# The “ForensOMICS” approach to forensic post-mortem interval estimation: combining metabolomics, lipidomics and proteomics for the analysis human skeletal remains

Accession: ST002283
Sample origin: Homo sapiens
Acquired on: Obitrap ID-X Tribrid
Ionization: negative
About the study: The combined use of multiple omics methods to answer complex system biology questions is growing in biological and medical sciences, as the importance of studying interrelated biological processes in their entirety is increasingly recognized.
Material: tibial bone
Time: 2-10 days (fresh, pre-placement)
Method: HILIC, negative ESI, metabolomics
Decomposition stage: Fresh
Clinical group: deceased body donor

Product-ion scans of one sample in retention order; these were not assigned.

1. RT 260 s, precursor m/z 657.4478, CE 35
{"mass_to_charge": [113.040,179.062,266.946,270.044,351.024,407.777,549.750], "intensity": [0.83,0.78,0.70,0.87,1.00,0.80,0.80]}

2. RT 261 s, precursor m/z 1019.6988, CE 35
{"mass_to_charge": [121.869,123.965,144.962,154.802,168.095,293.211,295.226,299.031,310.365], "intensity": [0.46,0.39,0.41,0.42,0.45,1.00,0.65,0.76,0.52]}

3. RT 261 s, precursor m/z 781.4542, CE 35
{"mass_to_charge": [91.884,94.975,100.933,109.037,111.081,112.895,115.920,150.867,158.974,166.017,212.853,286.295,304.910,354.050,726.945], "intensity": [0.10,0.09,0.77,0.12,0.17,0.13,0.35,0.17,1.00,0.15,0.19,0.18,0.18,0.20,0.22]}

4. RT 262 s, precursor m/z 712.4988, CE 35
{"mass_to_charge": [173.048,179.218,244.780,271.112,378.338,404.300,450.745,549.003,563.280,602.942,650.385], "intensity": [0.81,0.87,0.78,0.80,0.80,0.91,0.79,0.86,0.89,1.00,0.97]}

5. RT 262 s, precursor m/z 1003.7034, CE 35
{"mass_to_charge": [110.095,110.943,128.086,130.872,199.997,295.226,345.302,448.167,540.497,582.112,582.226,881.850,983.478], "intensity": [0.38,0.41,0.42,0.51,0.58,1.00,0.68,0.65,0.67,0.76,0.78,0.73,0.69]}

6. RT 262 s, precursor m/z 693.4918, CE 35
{"mass_to_charge": [104.901,146.002,152.934,257.009,483.852,548.517,647.335], "intensity": [0.65,0.68,0.81,0.61,0.69,0.74,1.00]}

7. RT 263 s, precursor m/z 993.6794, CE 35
{"mass_to_charge": [145.087,159.880,184.867,193.910,235.987,255.231,282.172,298.809,435.938,457.464,513.343,602.468,662.987], "intensity": [0.64,0.63,0.67,0.72,0.67,0.98,1.00,0.73,0.69,0.70,0.78,0.85,0.92]}

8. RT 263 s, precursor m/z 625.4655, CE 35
{"mass_to_charge": [101.061,125.096,187.097,236.104,243.121,255.232,261.134,293.175,315.061,357.794,387.238,436.275,447.158,481.822,489.843,498.679,499.362,625.463], "intensity": [0.34,1.00,0.64,0.64,0.51,0.68,0.43,0.97,0.67,0.43,0.63,0.41,0.57,0.44,0.41,0.37,0.49,0.49]}

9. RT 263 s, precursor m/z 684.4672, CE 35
{"mass_to_charge": [106.855,112.985,397.096,506.320,638.418], "intensity": [0.18,0.49,0.20,1.00,0.65]}

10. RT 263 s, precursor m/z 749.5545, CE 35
{"mass_to_charge": [97.065,99.103,106.911,113.024,125.096,130.106,135.834,218.260,259.734,259.753,329.704,407.942,444.356,471.329,480.376,498.918,508.444,511.323,572.833,608.597,621.025,749.554], "intensity": [0.08,0.08,0.09,0.22,0.31,0.09,0.09,0.12,0.15,0.13,0.14,0.16,0.13,0.19,0.13,0.14,0.15,0.24,0.17,0.16,0.13,1.00]}

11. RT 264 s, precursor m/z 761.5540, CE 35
{"mass_to_charge": [88.941,111.081,112.985,118.070,140.002,179.107,186.869,197.117,230.964,240.087,249.200,253.217,281.245,474.272,493.286,761.554], "intensity": [0.06,0.21,0.10,0.07,0.08,0.15,0.10,0.19,0.11,0.15,0.11,0.11,0.13,0.12,0.12,1.00]}

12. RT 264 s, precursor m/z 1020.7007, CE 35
{"mass_to_charge": [160.953,167.075,188.092,289.056,293.212,462.527,550.794,592.965,882.975,971.354], "intensity": [0.69,0.63,0.66,0.68,0.97,0.85,1.00,0.76,0.76,0.95]}

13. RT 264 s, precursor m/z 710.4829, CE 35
{"mass_to_charge": [130.903,147.037,149.043,201.984,234.927,262.268,310.953,372.880,515.751,626.741,632.098,665.668,682.207,697.129], "intensity": [0.64,0.61,0.61,1.00,0.71,0.68,0.72,0.73,0.83,0.77,0.70,0.71,0.70,0.78]}

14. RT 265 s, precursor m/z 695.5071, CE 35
{"mass_to_charge": [125.957,297.003,338.253,427.296,492.026,634.644], "intensity": [0.96,0.85,0.76,0.93,0.99,1.00]}

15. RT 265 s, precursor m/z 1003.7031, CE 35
{"mass_to_charge": [98.098,106.890,113.000,144.089,157.928,163.213,179.789,249.954,281.247,295.226,535.737,642.216], "intensity": [0.33,0.34,0.36,0.54,0.50,0.54,0.62,0.65,0.93,1.00,0.73,0.71]}

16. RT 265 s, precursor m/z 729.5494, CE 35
{"mass_to_charge": [95.974,112.985,144.892,232.732,255.232,258.313,607.668], "intensity": [0.83,0.97,0.88,0.79,1.00,0.84,0.91]}

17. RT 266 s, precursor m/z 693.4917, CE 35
{"mass_to_charge": [172.208,281.247,314.132,322.063,519.036,530.600,561.853,647.335,647.533], "intensity": [0.42,0.89,0.47,0.49,0.52,0.60,0.48,0.51,1.00]}

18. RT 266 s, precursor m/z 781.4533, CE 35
{"mass_to_charge": [100.933,106.927,111.081,113.974,115.920,125.096,136.902,158.974,169.802,178.924,295.226,303.251,485.347,616.035,668.776], "intensity": [0.79,0.15,0.17,0.10,0.51,0.17,0.10,1.00,0.11,0.12,0.20,0.16,0.24,0.18,0.15]}

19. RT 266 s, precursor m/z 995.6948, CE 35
{"mass_to_charge": [113.943,128.049,158.974,179.153,200.866,255.232,303.199,695.213,810.014,836.611,874.378], "intensity": [0.33,0.33,0.44,0.45,0.46,1.00,0.55,0.61,0.67,0.62,0.65]}

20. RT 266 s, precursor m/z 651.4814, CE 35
{"mass_to_charge": [100.037,100.950,106.111,107.020,110.143,125.096,143.107,187.096,261.133,281.248,327.164,574.470,606.339,651.483], "intensity": [0.20,0.17,0.19,0.18,0.19,1.00,0.27,0.36,0.29,0.48,0.19,0.20,0.24,0.54]}

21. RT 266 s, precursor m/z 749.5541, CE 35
{"mass_to_charge": [87.939,97.065,125.096,135.079,169.050,183.829,255.231,269.210,297.242,348.938,372.071,499.363,513.343,737.927], "intensity": [0.16,0.48,0.63,0.25,0.29,0.30,1.00,0.34,0.40,0.36,0.37,0.51,0.42,0.34]}

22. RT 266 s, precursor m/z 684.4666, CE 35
{"mass_to_charge": [106.987,106.991,109.051,112.985,115.092,377.785,387.461,443.233,506.320,638.419], "intensity": [0.19,0.19,0.20,0.51,0.19,0.20,0.18,0.19,1.00,0.49]}

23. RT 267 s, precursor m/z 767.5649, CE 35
{"mass_to_charge": [92.899,95.049,97.065,103.966,106.983,108.054,130.874,144.981,198.227,211.967,221.035,255.231,295.226,332.261,471.328,557.689,577.750,691.901,767.567], "intensity": [0.13,0.15,0.46,0.20,0.18,0.21,0.23,0.24,0.27,0.28,0.30,1.00,0.53,0.32,0.45,0.33,0.31,0.40,0.67]}

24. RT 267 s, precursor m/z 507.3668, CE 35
{"mass_to_charge": [90.964,149.097,193.085,220.160,251.262,380.103,410.960,429.048,461.338,461.926], "intensity": [0.48,0.52,0.68,0.44,0.50,0.44,0.46,0.45,1.00,0.56]}

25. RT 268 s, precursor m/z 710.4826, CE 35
{"mass_to_charge": [81.836,113.599,122.106,128.790,147.292,147.301,147.311,147.320,147.330,147.339,147.348,173.402,173.411,176.526,181.863,211.581,421.779], "intensity": [0.18,0.19,0.20,0.19,0.33,0.41,0.86,0.47,0.44,0.39,0.21,1.00,0.51,0.19,0.21,0.20,0.22]}

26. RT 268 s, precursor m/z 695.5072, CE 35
{"mass_to_charge": [111.879,139.823,281.247,295.361,371.903,501.559,523.016,604.328], "intensity": [0.79,0.80,1.00,0.71,0.71,0.67,0.82,0.73]}

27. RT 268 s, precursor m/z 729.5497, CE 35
{"mass_to_charge": [82.937,106.907,124.109,230.085,232.021,246.262,255.233,438.111], "intensity": [0.70,0.65,0.63,0.66,0.68,0.73,1.00,0.67]}

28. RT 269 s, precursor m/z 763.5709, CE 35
{"mass_to_charge": [90.024,100.933,109.105,111.081,122.162,125.096,147.874,164.950,171.965,173.080,182.111,187.887,194.797,241.217,247.117,255.232,297.242,373.258,474.136,485.346,527.356,676.483,719.572], "intensity": [0.10,0.19,0.12,0.79,0.14,0.21,0.15,0.18,0.16,0.22,0.17,0.17,0.17,0.17,0.23,1.00,0.94,0.20,0.26,0.63,0.65,0.22,0.29]}

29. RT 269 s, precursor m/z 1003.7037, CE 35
{"mass_to_charge": [127.114,148.917,220.756,231.837,245.094,253.105,277.216,307.189,330.326,518.779,579.494,675.154,927.692,970.942,976.379], "intensity": [0.54,0.60,0.68,0.81,0.73,0.82,0.70,0.83,0.80,1.00,0.87,0.80,0.88,0.90,0.83]}

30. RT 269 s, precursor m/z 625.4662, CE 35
{"mass_to_charge": [93.066,97.969,123.157,130.982,133.152,154.828,158.975,221.154,236.104,293.174,315.061,447.158,579.252,623.504], "intensity": [0.46,0.41,0.43,0.38,0.47,0.59,0.63,0.69,1.00,0.92,0.90,0.96,0.64,0.49]}

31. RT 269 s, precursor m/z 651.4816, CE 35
{"mass_to_charge": [92.085,125.097,143.877,166.925,187.096,281.247,311.274,525.378,651.479], "intensity": [0.40,1.00,0.39,0.44,0.54,0.84,0.39,0.43,0.75]}

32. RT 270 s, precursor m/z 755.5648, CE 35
{"mass_to_charge": [86.021,105.104,105.894,115.920,133.993,136.022,158.974,174.118,358.906,404.931,548.495], "intensity": [0.39,0.46,0.54,0.59,0.53,0.54,0.79,0.64,0.76,0.71,1.00]}

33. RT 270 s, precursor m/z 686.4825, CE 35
{"mass_to_charge": [161.800,171.807,250.917,306.223,508.325,640.420], "intensity": [0.34,0.32,0.34,0.33,1.00,0.54]}

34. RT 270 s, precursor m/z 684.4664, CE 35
{"mass_to_charge": [112.985,171.907,178.872,424.157,505.317,506.320,592.850,606.088,638.418,649.847,681.709], "intensity": [0.39,0.23,0.23,0.24,0.35,1.00,0.27,0.29,0.49,0.26,0.26]}

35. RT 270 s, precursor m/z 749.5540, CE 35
{"mass_to_charge": [99.133,112.996,113.023,125.096,175.981,200.889,255.088,255.232,267.194,294.344,499.361,501.265,643.547,749.552], "intensity": [0.10,0.10,0.14,0.29,0.14,0.19,0.17,0.26,0.21,0.16,0.22,0.17,0.19,1.00]}

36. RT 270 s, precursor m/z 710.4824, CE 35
{"mass_to_charge": [99.910,100.105,106.950,123.046,153.892,172.112,244.047,405.241,529.861,644.348], "intensity": [0.80,0.76,1.00,0.76,0.88,0.91,0.78,0.80,0.78,0.92]}

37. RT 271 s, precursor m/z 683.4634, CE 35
{"mass_to_charge": [100.933,158.974,201.242,206.139,280.941,486.180,505.318,566.294,615.443,637.415,669.213,674.496], "intensity": [0.16,0.12,0.09,0.10,0.10,0.11,1.00,0.10,0.11,0.44,0.10,0.10]}

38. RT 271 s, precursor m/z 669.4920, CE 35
{"mass_to_charge": [123.873,133.043,150.989,163.901,182.945,465.852,581.090,620.371,627.457], "intensity": [0.95,1.00,0.87,0.84,0.77,0.86,0.93,0.83,0.87]}

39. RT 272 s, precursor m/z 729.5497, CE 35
{"mass_to_charge": [175.024,195.994,312.231,372.057,450.078,482.491,530.889,593.091,628.453], "intensity": [0.78,0.77,0.68,0.76,1.00,0.77,0.71,0.88,0.78]}

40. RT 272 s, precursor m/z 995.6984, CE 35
{"mass_to_charge": [110.882,161.197,171.101,206.041,230.882,288.139,356.358,369.172,640.710,995.710], "intensity": [0.54,1.00,0.76,0.77,0.79,0.89,0.87,0.88,0.90,0.88]}

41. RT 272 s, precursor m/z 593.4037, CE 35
{"mass_to_charge": [102.128,107.090,144.164,181.061,281.009,305.922,572.943], "intensity": [0.66,1.00,0.79,0.78,0.77,0.75,0.79]}

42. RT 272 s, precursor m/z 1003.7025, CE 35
{"mass_to_charge": [160.012,187.074,190.936,295.226,405.108,550.182,963.003,991.057], "intensity": [0.58,0.62,0.53,1.00,0.66,0.70,0.67,0.74]}

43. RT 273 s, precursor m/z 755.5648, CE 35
{"mass_to_charge": [101.099,106.927,150.831,370.018,535.380,595.292], "intensity": [0.47,0.55,0.75,0.94,0.93,1.00]}

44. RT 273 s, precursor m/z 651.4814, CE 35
{"mass_to_charge": [101.067,155.919,174.955,265.282,276.303,291.176,386.743,428.724,474.507,616.745], "intensity": [0.49,0.51,1.00,0.52,0.52,0.52,0.50,0.50,0.51,0.51]}

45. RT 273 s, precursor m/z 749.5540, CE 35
{"mass_to_charge": [92.095,93.013,97.065,103.903,107.085,112.005,125.096,192.826,194.075,249.993,258.840,263.228,266.079,323.294,336.930,339.277,343.370,395.837,749.554], "intensity": [0.13,0.11,0.19,0.14,0.13,0.16,0.19,0.24,0.18,0.22,0.20,0.21,0.21,0.23,0.23,0.22,0.23,0.24,1.00]}

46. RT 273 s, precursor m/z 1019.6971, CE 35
{"mass_to_charge": [102.873,105.063,124.906,163.029,207.162,281.247,348.420,353.868,471.322,621.326,697.143,845.131], "intensity": [0.50,0.46,0.61,0.65,0.75,1.00,0.77,0.79,0.90,0.78,0.77,0.84]}

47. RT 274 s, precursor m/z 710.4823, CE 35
{"mass_to_charge": [107.037,112.914,124.846,124.851,217.044,221.240,269.211,274.315,443.037], "intensity": [0.77,0.78,1.00,0.90,0.84,0.79,0.84,0.73,0.86]}

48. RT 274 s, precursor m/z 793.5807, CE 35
{"mass_to_charge": [97.065,123.081,125.096,187.096,188.899,229.876,243.122,255.232,261.133,293.211,295.227,405.091,499.362,537.339,775.568,793.590], "intensity": [0.08,0.11,1.00,0.48,0.11,0.11,0.17,0.88,0.28,0.50,0.15,0.13,0.39,0.21,0.17,0.65]}

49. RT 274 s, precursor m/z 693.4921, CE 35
{"mass_to_charge": [185.972,227.200,244.986,255.231,262.182,279.231,421.964,527.525,647.533], "intensity": [0.18,1.00,0.17,0.19,0.16,0.33,0.18,0.18,0.30]}

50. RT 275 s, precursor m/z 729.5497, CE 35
{"mass_to_charge": [130.915,198.181,255.233,339.926,366.852,401.776,667.000], "intensity": [0.50,0.62,1.00,0.52,0.51,0.48,0.59]}

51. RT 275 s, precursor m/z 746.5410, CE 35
{"mass_to_charge": [104.041,121.075,144.164,178.033,339.676,360.948,398.699,554.022,598.627], "intensity": [0.55,0.78,0.79,0.78,0.96,1.00,0.99,0.95,0.92]}
